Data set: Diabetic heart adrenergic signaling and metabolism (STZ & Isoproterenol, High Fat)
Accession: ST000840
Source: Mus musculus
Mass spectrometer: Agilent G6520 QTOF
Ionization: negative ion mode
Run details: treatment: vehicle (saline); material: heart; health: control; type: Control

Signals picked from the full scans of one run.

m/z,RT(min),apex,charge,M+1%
166.940,10.73,1.1e3,-,-
288.972,10.73,8.4e2,-,-
384.096,10.76,8.5e2,-,-
135.035,10.76,7.9e2,-,-
217.040,10.78,2.3e3,-,-
848.454,10.78,8.8e2,-,-
346.830,10.78,8.5e2,-,-
195.028,10.78,8.0e2,-,-
287.042,10.79,3.2e3,-,-
279.055,10.79,3.0e3,-,-
116.959,10.79,2.2e3,-,-
137.026,10.79,1.5e3,-,-
190.038,10.79,1.5e3,-,-
503.151,10.79,9.1e2,1,43
278.058,10.79,8.1e2,-,-
217.103,10.79,8.0e2,-,-
383.096,10.81,3.5e3,1,20
134.038,10.81,1.1e3,-,-
810.472,10.81,9.2e2,-,-
832.519,10.81,8.9e2,1,74
150.012,10.83,2.8e3,-,-
773.498,10.83,2.3e3,1,64
174.005,10.83,1.6e3,-,-
164.967,10.83,1.2e3,-,-
162.950,10.83,1.1e3,-,-
180.995,10.83,1.0e3,-,-
872.520,10.83,9.0e2,-,-
99.001,10.83,9.0e2,-,-
806.457,10.83,8.4e2,-,-
182.911,10.86,1.0e3,-,-
405.136,10.87,1.4e3,1,40
820.534,10.87,9.8e2,-,-
204.957,10.87,8.7e2,-,-
829.466,10.87,8.5e2,-,-
443.106,10.87,8.5e2,-,-
168.067,10.87,8.1e2,-,-
160.051,10.89,1.7e3,-,-
240.868,10.89,1.3e3,3,27
878.553,10.89,1.3e3,1,58
116.958,10.92,2.5e3,-,-
